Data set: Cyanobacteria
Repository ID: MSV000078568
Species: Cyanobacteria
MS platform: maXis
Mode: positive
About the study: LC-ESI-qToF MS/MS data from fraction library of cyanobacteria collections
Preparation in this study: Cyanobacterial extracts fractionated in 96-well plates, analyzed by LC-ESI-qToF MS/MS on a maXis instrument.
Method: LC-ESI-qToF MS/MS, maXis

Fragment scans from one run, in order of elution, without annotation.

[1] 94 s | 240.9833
53.9131  9
64.0793  9
82.9179  8
137.1337  13
159.0686  8
162.9743  100
170.0277  8
172.0555  9
180.0810  10
180.9862  31
181.0840  9
197.9893  9
198.9952  12
200.9155  8
200.9916  9
201.0537  8
201.1299  10
201.8645  9
212.0688  11
212.1094  9
233.9623  8
239.1434  8

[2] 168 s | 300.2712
101.0073  11
103.0741  11
106.0660  10
140.1517  10
162.9741  15
192.0132  10
193.1484  11
206.0765  11
209.1709  12
216.0839  14
233.1129  11
249.1514  12
250.2140  11
257.2485  12
259.0850  10
264.0454  12
267.2453  12
277.1042  14
291.1367  12
298.1496  11
298.1828  14
300.2756  100

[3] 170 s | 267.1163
105.0704  61
121.1060  63
133.0734  58
144.0763  56
151.9036  57
159.9052  56
164.9735  57
181.9336  61
182.0437  55
185.0584  66
195.0202  64
201.1266  55
202.0932  62
207.1810  55
209.0157  58
211.0146  56
224.0976  55
233.1115  69
250.1529  74
258.1091  57
265.1029  61
265.1390  100

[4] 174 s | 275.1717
100.1116  40
104.0584  24
120.0792  25
127.0501  100
128.0563  23
131.0877  24
162.0553  24
179.0614  27
184.1158  24
188.1476  44
195.0998  25
196.1277  24
204.0868  26
232.0935  31
234.9534  25
245.1672  61
246.1740  25
247.1818  68
251.1186  34
253.2046  31
273.1011  24
273.1572  37

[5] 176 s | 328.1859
135.1160  12
149.0920  10
153.1323  10
158.0954  11
159.0453  10
182.1642  12
206.1527  16
207.1320  10
210.0410  11
215.1018  11
237.1566  11
249.0107  11
263.1856  11
264.1958  16
273.1897  14
287.1211  10
291.9793  11
295.0789  11
295.2089  10
321.0751  11
326.2034  19
328.1883  100

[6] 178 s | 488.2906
135.1129  7
148.8743  7
175.0307  7
176.1068  7
200.0720  8
213.0795  7
243.0658  7
256.0602  7
275.1706  11
281.1743  7
340.2076  8
363.1103  8
369.2024  8
380.2537  8
381.0596  7
404.2054  8
440.0189  8
442.2052  7
470.1697  10
470.2851  9
486.2121  11
488.2977  100

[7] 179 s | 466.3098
109.1020  5
147.1169  6
158.0837  6
159.1167  7
185.1322  7
199.1510  9
209.1319  8
211.1470  12
213.1621  6
227.1421  14
227.1791  7
319.2404  15
337.2521  26
338.2561  8
412.2833  100
413.2858  35
414.2881  9
430.2936  54
431.2979  19
448.3024  14
449.3094  7
466.3108  11

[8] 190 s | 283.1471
95.0819  11
105.0681  15
131.0196  14
132.0193  11
137.0202  19
145.1030  10
153.8922  11
155.1020  12
159.9682  11
180.1367  10
188.1116  10
192.0824  11
203.1041  100
204.1076  18
221.0718  10
221.1154  15
233.1134  10
236.2008  12
243.0631  10
251.1260  10
264.1528  10
281.1802  26

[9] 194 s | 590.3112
123.1117  11
135.1153  12
140.9563  11
157.1360  12
211.1155  11
213.0866  11
250.1760  25
263.0921  11
275.1528  12
317.0720  13
326.0768  11
329.1731  17
336.0281  11
364.2415  11
367.1227  12
379.0477  12
380.1839  13
459.2262  18
477.2343  39
484.6686  12
517.6179  12
590.3156  100

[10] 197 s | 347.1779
149.0623  6
151.0118  6
194.0789  8
197.0850  6
217.0269  7
219.1108  6
229.1190  39
230.1251  8
248.1062  7
249.1052  8
259.2419  6
267.1560  8
269.1082  6
287.1700  7
287.8517  6
301.1360  23
302.1411  9
309.2739  6
322.1460  7
329.1766  17
345.1626  12
347.1819  100

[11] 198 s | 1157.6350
259.9346  2
339.1662  2
354.0837  3
388.8874  3
403.6974  2
420.1824  3
449.0623  2
462.1512  3
485.0893  3
527.1481  3
572.7209  3
578.4415  2
581.1108  2
590.1467  3
590.3174  100
591.3225  32
592.3257  13
593.3310  2
594.4529  2
609.2427  2
701.2495  2
985.2190  3

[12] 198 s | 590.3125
163.1086  4
179.9683  4
273.1660  4
284.1192  7
306.0832  4
326.8683  4
336.2437  4
339.1619  10
349.1910  5
365.2073  4
403.1937  6
406.1850  4
437.1392  4
442.3313  5
459.2260  13
460.2223  6
477.2396  24
478.2404  8
513.0234  4
518.5109  5
532.2562  4
590.3199  100

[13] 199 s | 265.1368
109.1028  40
133.1009  61
141.0510  47
143.0898  50
158.9627  51
165.0917  40
172.0968  45
173.0564  43
185.1342  54
192.1457  40
197.0852  38
205.1221  52
207.1924  40
209.0674  46
215.1000  40
219.1147  40
233.1070  65
249.0772  43
261.1524  43
263.1227  100
263.1596  64
263.1668  57

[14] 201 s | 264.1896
105.0701  2
107.0854  4
137.0584  2
137.0966  2
183.0655  2
190.2412  2
203.1438  3
212.1087  2
213.1260  3
213.1565  2
219.0550  2
221.1562  2
225.1423  2
231.1389  4
232.0961  2
241.0717  2
246.1071  2
249.1497  4
251.1232  3
253.1415  2
262.1463  5
264.1930  100

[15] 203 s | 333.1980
105.0742  32
121.1016  32
128.9816  31
151.1538  34
152.0434  31
164.0645  33
169.0139  31
171.1216  32
195.0674  31
207.0950  34
211.0318  31
213.1653  41
225.1281  36
277.0215  45
277.2137  43
279.2389  38
301.0929  39
307.1427  32
325.6675  43
331.0051  38
331.1463  38
331.1905  100

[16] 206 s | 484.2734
239.1148  9
247.1277  7
264.1879  8
284.1797  7
297.1936  10
303.1063  7
307.1773  12
309.1202  9
323.1714  7
353.1854  10
365.0932  9
365.2192  19
379.2378  53
380.2433  38
403.2404  9
421.2465  9
438.2712  26
439.2765  14
466.2689  100
467.2736  39
468.2796  9
484.2794  26

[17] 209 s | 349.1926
123.0520  11
153.0216  11
158.1080  10
161.0565  17
195.0894  11
205.0889  12
207.0974  22
228.9440  12
231.1404  11
235.1314  26
247.1271  14
273.1567  12
275.1693  11
291.1229  11
295.8899  11
301.1454  19
303.1558  15
309.1303  10
314.7054  12
329.1770  23
331.1895  12
347.1820  100

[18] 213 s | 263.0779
119.0881  2
129.0695  2
130.0891  2
132.0432  2
163.8399  2
169.9646  2
180.0806  3
190.0630  3
206.0818  3
207.0878  3
218.0789  2
219.0887  7
220.0768  2
231.0870  3
234.0780  3
235.0847  10
236.0656  3
257.1031  3
261.1282  8
261.1567  3
261.1881  2
263.0815  100

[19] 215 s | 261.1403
133.0615  41
133.0907  76
149.0150  49
159.1130  42
167.1042  49
169.0317  40
171.0848  50
179.9652  40
183.0651  40
190.9965  39
191.0735  44
194.9780  44
197.0568  46
215.9490  45
217.0719  76
219.0901  39
220.0956  38
234.0768  62
235.0843  100
236.9494  72
240.8333  43
244.0765  40

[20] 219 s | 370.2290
147.1180  40
153.0538  41
162.9753  38
217.0873  41
245.1154  43
249.0919  42
268.2656  76
276.1875  39
289.9936  38
290.0784  38
291.1600  52
291.1942  100
307.1707  42
309.1448  38
327.1655  42
332.8946  41
334.2072  62
340.1861  46
341.1559  42
355.1899  46
356.1904  38
368.2455  49

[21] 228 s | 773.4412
119.0018  4
211.0006  4
267.1309  7
273.0941  5
273.1438  100
274.1482  26
331.0820  6
353.2277  4
411.1269  4
437.1844  4
446.8185  4
474.4147  4
495.2968  6
519.2795  4
523.2937  25
524.3063  7
525.2891  4
545.3065  6
546.2664  5
549.3083  5
562.2823  4
597.2826  4

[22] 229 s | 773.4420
180.1154  5
273.1437  100
274.1458  17
285.1333  4
291.1552  5
315.0641  5
322.1430  5
473.1922  5
499.1411  5
517.2899  8
518.2805  5
519.2866  5
523.2916  8
524.3083  7
544.2868  5
577.4329  5
581.2943  5
588.1766  4
657.1249  5
769.4537  4
769.8019  5
773.4517  40

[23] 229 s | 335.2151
123.1097  7
133.0987  9
135.0785  7
147.1143  10
155.1169  7
157.1001  7
159.1135  7
173.1272  7
175.0021  8
203.1500  7
205.1236  7
209.1568  7
217.1547  7
252.1737  7
254.1244  7
255.1122  8
289.2249  7
297.1483  7
315.2288  7
333.2002  39
333.2761  8
335.2174  100

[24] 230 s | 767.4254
273.1448  42
274.1538  22
277.1510  10
309.1240  11
311.1043  10
333.1678  10
406.1533  10
425.2369  11
442.1810  11
496.2956  10
517.2812  100
517.3707  10
518.2808  41
523.2892  13
525.3227  11
536.2802  12
539.2794  14
553.3031  10
761.4252  18
763.4164  11
765.4208  18
767.4307  57

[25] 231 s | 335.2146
105.0660  3
112.1113  2
143.0745  2
158.0780  2
160.1216  2
161.0978  2
171.1268  3
175.1439  2
177.1305  3
206.1051  3
216.9244  2
245.1494  3
252.7996  3
255.2326  2
267.1410  2
273.1301  2
277.1606  2
292.1836  2
299.1997  3
318.2259  4
333.2010  13
335.2186  100

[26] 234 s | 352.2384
200.1065  11
206.1180  12
235.0980  15
235.1237  14
251.1636  100
252.1705  12
253.1098  14
255.1253  13
267.1269  32
268.1313  11
271.1194  10
273.1432  39
285.1373  48
291.1550  23
302.2129  20
303.1483  19
303.2249  11
313.1348  26
319.1283  11
334.2371  17
337.1410  13
350.2063  11

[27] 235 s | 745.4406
195.2097  10
251.1635  11
267.1146  9
271.1373  9
274.1378  9
285.1374  10
313.0421  9
353.0407  9
353.1279  11
355.2356  9
399.0613  9
403.0872  11
437.1975  22
500.4617  9
515.1592  11
517.2796  100
518.2808  15
519.1514  9
520.2913  13
520.6126  9
556.1495  10
662.0126  10

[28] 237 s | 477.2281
88.9841  3
142.8297  4
156.0952  3
198.1515  3
219.1190  4
220.1280  3
235.1038  3
250.9774  3
251.1631  100
251.8042  4
252.1634  17
253.1166  3
285.1404  4
290.0380  3
290.1092  6
324.1683  3
346.6595  5
409.0346  4
435.2816  3
437.2189  3
457.8834  4
474.2668  4

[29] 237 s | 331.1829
68.0504  4
95.0839  4
97.9366  4
129.0677  3
131.0516  3
165.0171  3
182.1515  7
194.1421  4
194.9148  4
217.1184  3
221.0868  3
235.1057  3
251.1608  100
252.1629  15
253.1744  4
263.1088  4
273.1432  4
283.0940  5
285.0295  3
285.1322  6
291.1135  5
329.1760  6

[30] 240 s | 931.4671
195.0200  7
273.1360  21
329.1700  8
375.1286  7
388.1107  8
397.0269  8
441.1721  7
476.0967  8
477.2353  100
477.2961  7
478.2377  29
479.2385  13
509.2207  9
558.2712  8
592.2903  7
618.5137  8
642.6480  7
645.2188  7
673.1594  10
774.2303  7
819.8129  8
835.5826  8

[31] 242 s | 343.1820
105.0668  14
161.1310  20
185.1326  14
219.0760  14
238.0808  16
253.1081  23
256.1084  13
264.2337  26
267.1245  31
268.9261  13
273.1431  36
279.2028  14
282.8295  13
285.1304  20
285.8131  16
286.1396  31
292.2271  22
298.9869  14
303.1435  19
310.2375  100
311.2359  43
318.6590  13

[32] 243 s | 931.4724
226.9494  5
263.1154  5
273.8345  4
316.8212  4
342.0572  4
439.1021  4
463.4840  6
469.9553  6
477.2367  100
477.3364  4
478.2401  34
479.2389  12
480.2364  4
606.2414  4
634.9780  5
679.1284  5
685.2470  5
758.4960  5
830.2024  5
841.5442  6
859.6200  4
873.0236  5

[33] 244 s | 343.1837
108.0844  7
111.0385  6
131.0856  10
163.0744  7
198.1093  7
212.0741  7
235.0987  8
262.1183  8
264.2276  11
267.1264  7
273.1409  12
279.0827  7
281.9194  7
284.7302  7
294.9051  7
305.2551  7
310.2374  24
311.2356  15
323.6808  8
325.1972  7
341.2046  8
343.1876  100

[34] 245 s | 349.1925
97.0756  7
143.8850  7
149.0638  9
153.0579  8
196.0692  7
205.0576  7
209.0816  7
210.9160  9
223.1303  33
235.1288  12
239.1193  7
242.0429  8
247.0946  7
249.1461  11
251.1213  10
251.1583  23
273.1473  11
279.1622  8
312.0136  7
342.6754  7
347.1862  10
349.1973  100

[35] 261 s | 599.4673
192.8083  4
212.1348  4
216.1395  6
237.1445  4
238.9625  4
294.2384  23
295.2434  9
325.2687  5
328.2230  100
329.2248  45
330.2302  6
333.1993  4
353.0396  4
357.2029  4
382.2825  4
415.1266  5
441.0301  4
477.9486  4
532.4211  4
532.7840  4
548.7377  5
568.4043  5

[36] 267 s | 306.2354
105.0692  20
138.9719  10
175.2238  12
179.1528  9
180.7896  11
216.2047  12
220.8860  10
224.0059  10
227.8772  10
228.2691  14
231.9120  10
245.0039  10
257.2408  11
263.9171  17
264.0561  10
271.9246  9
274.2158  100
275.2207  22
289.1782  9
301.9821  9
304.2295  11
304.2999  15

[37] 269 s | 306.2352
97.9092  10
105.0663  10
107.0917  9
128.8464  10
141.0325  9
149.1398  11
167.1797  10
169.0456  12
179.0622  9
189.1234  17
195.9596  11
245.9081  10
253.1265  10
255.1540  11
258.7657  10
258.9162  10
264.0948  14
274.2161  100
275.2175  20
291.2056  10
304.2306  19
304.2977  12

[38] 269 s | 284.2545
78.9254  6
137.1314  5
141.1294  6
143.0893  5
151.0539  6
154.1606  5
156.9346  7
161.1363  7
170.1555  5
207.1386  5
211.2667  7
236.9738  8
240.1617  6
244.2256  6
251.2238  5
252.2325  100
253.2378  16
254.2493  5
261.2594  6
263.0124  7
272.1379  5
284.2550  27

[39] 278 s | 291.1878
85.0025  8
109.0969  8
160.1309  8
163.1105  9
169.1025  11
179.0676  10
208.1022  10
211.0586  9
211.9356  12
211.9646  9
219.0027  8
227.9583  8
230.1301  10
230.2026  11
236.9401  9
241.1282  9
247.0487  10
273.2160  13
279.8820  9
282.1175  10
289.1283  14
289.1785  100

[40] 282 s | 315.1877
121.0974  39
140.0249  36
151.1076  36
151.1492  36
156.1201  38
169.0816  43
171.0361  46
187.1086  36
197.1535  37
211.9933  36
235.1341  52
246.9045  46
252.8983  35
253.1611  36
267.1275  57
269.1580  36
278.9933  39
295.2304  80
299.1988  67
313.1785  100
313.2099  52
313.2734  54

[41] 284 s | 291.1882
74.0518  5
107.0823  5
135.1137  5
147.1143  6
159.1172  7
161.9908  6
171.1138  5
175.1099  9
189.1063  5
191.1399  8
207.9321  6
214.0087  5
214.1660  5
217.1590  5
220.1138  5
246.0197  5
248.0092  6
257.1856  6
258.0226  6
275.2021  13
289.1803  17
291.1911  100

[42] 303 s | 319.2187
107.0775  61
137.9273  54
190.1649  62
201.1610  54
205.9200  75
220.1411  87
221.1463  65
234.8948  67
243.1257  59
247.0862  67
260.1041  80
268.7437  61
269.9523  59
275.9897  61
276.2080  68
278.2527  62
286.2308  56
296.1718  68
301.2222  65
302.2227  87
309.6847  66
317.1707  100

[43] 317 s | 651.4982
320.2561  35
321.2591  9
322.2606  3
354.2404  100
355.2427  28
356.2439  5

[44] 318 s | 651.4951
320.2560  34
321.2598  9
354.2414  100
355.2443  30
356.2454  4

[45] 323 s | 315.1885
111.1161  58
127.1123  58
148.1445  59
163.0795  63
180.9466  64
181.1291  67
188.9341  68
198.9590  60
225.0670  77
232.9339  71
241.9008  81
247.0230  62
252.1609  74
266.1553  67
268.9193  65
294.0717  73
294.9085  95
301.0133  65
304.1989  60
306.0729  69
313.2084  100
313.2704  63

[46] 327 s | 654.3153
97.9308  3
255.9493  3
299.7758  3
320.2031  3
320.2577  41
321.2596  14
322.2622  3
335.3911  3
345.2198  3
346.2450  3
347.8059  3
351.7405  3
353.1043  3
353.9425  3
354.2411  100
355.2424  44
356.2458  7
392.6619  3
436.1712  4
519.8771  3
616.3001  4
652.2675  3

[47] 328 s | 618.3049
320.2560  100
321.2586  34
322.2621  3
339.1636  4
431.2002  2
459.2240  4

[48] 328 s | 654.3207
114.8864  4
148.8407  3
190.9668  3
216.1486  4
226.9552  4
316.0952  4
319.3947  4
320.2558  49
321.2591  10
349.0091  3
354.2389  100
355.2411  58
356.2433  9
383.2021  4
412.2166  4
482.1882  4
502.8191  3
515.2985  3
542.3001  3
555.2900  4
601.1843  3
654.3169  5

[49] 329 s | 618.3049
146.1043  5
172.0365  4
238.8670  4
251.7404  4
273.1589  6
320.2557  100
320.7043  5
321.2594  18
326.1774  4
339.1608  11
345.9475  4
389.8613  4
402.1991  4
431.1875  4
431.2164  6
459.1989  7
459.2266  4
506.9773  4
531.9479  5
543.7182  5
595.1858  5
618.3130  28

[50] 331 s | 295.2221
50.9402  7
57.9705  6
105.0686  8
123.1207  7
134.1017  7
147.1181  11
149.1263  7
159.1135  6
175.0706  6
175.1484  13
182.1535  7
184.1674  9
209.1540  7
214.9126  10
221.1843  11
249.2214  20
265.1563  6
266.2470  100
269.2459  7
277.2130  35
278.2183  9
293.2051  9

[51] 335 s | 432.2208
99.0942  6
164.1079  7
184.0660  9
187.1001  6
196.0332  8
226.9491  17
235.0285  7
236.1344  6
250.2178  6
294.1570  8
309.1728  6
317.2083  6
331.1935  6
333.1849  6
334.1776  6
335.2082  11
363.8659  7
393.1187  6
394.1346  7
396.8568  6
429.1819  9
432.2246  100

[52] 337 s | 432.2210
107.0934  6
169.0580  4
226.9430  5
270.1543  4
284.8443  5
289.1671  5
293.1712  4
317.2247  6
318.2109  4
333.1718  5
335.2141  12
336.2437  4
336.9229  5
351.1761  7
356.1807  4
356.8759  5
373.2578  9
402.1037  5
411.9212  5
419.1267  5
429.2518  5
432.2271  100

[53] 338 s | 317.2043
315.1891  100

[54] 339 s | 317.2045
119.0851  1
315.1926  1
317.2087  100

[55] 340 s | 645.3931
161.0945  5
248.1745  10
269.1046  5
289.1736  24
311.1552  6
315.1889  6
317.2028  6
320.2522  8
333.1716  24
335.2158  100
336.2191  19
345.1997  5
351.1823  25
352.1807  7
354.2386  19
355.2555  9
369.1904  6
430.8978  5
493.2589  5
587.3574  9
599.2709  6
643.3606  5

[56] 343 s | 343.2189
145.0171  5
193.0219  7
201.0284  5
221.1286  5
223.0803  8
233.1229  6
252.1300  5
263.1351  6
265.1147  5
265.1788  100
266.1791  16
267.1115  6
267.1936  7
285.2081  5
286.0390  6
327.1608  5
330.8464  6
334.1781  5
341.2131  21
341.2560  8
341.3567  6
343.2201  20

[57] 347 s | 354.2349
131.0151  2
134.0948  2
137.0939  2
143.0699  2
153.0514  3
155.0747  2
183.9015  2
194.8953  2
207.1725  2
242.2880  2
250.0542  2
253.2115  2
257.0455  2
261.1141  2
295.9898  3
300.7445  2
311.1604  2
314.1237  2
339.2001  3
352.2243  6
352.6568  3
354.2394  100

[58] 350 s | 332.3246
101.0577  8
105.0698  13
122.0951  15
148.0916  10
201.0933  9
205.1582  8
207.1043  11
211.1337  10
214.9160  9
215.1466  8
235.1314  8
248.1758  26
252.0163  9
256.2986  9
265.1748  8
289.1783  18
293.1756  8
300.2313  100
301.2348  15
317.2090  12
319.9648  9
329.6605  9

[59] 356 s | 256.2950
102.9874  9
124.0390  9
133.0321  11
135.1155  16
144.0764  11
149.0982  9
177.9158  11
187.0022  11
192.1845  10
197.0491  9
202.1046  9
204.1129  11
205.1350  10
218.1254  11
219.0287  10
224.1603  12
230.9697  9
232.0691  9
237.1854  10
254.0896  11
254.2461  11
256.2981  100

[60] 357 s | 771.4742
135.0556  63
181.0894  64
226.9497  87
243.9333  69
245.1628  67
280.1051  80
343.2370  73
368.8919  69
452.8045  74
456.5563  67
457.7913  80
464.2391  73
528.7554  77
577.9604  81
610.3559  83
642.3175  89
667.2520  74
684.6385  66
696.3643  64
708.0201  100
727.4397  67
739.0162  64

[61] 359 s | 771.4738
293.1614  64
320.1137  64
375.2528  67
376.6653  74
396.9484  74
507.2698  71
532.6105  61
549.3263  100
564.2278  62
587.5688  83
625.7730  62
640.9703  67
650.7934  61
669.2780  62
675.1143  83
682.7482  64
685.0417  64
685.3822  85
691.2246  71
707.5106  77
721.3636  68
729.0551  74

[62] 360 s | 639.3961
135.0761  62
151.0732  65
184.0688  62
315.1544  68
324.2218  68
344.2399  65
347.2450  62
354.2369  64
407.9763  69
413.1504  62
439.1767  72
461.2452  64
475.0860  64
489.4484  65
494.3748  66
518.3570  68
526.9523  72
528.2324  74
537.4625  64
585.0430  66
636.4678  100
637.3770  81

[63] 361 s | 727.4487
135.0043  62
246.1509  64
362.1820  71
362.4434  71
396.1828  64
412.6648  72
478.6801  87
483.0447  67
499.2500  68
519.1681  72
551.2444  62
561.2571  74
583.0993  61
583.6378  68
602.4287  65
604.7220  100
631.8962  62
662.4565  75
703.2859  74
703.9036  71
706.8903  80
711.0239  62
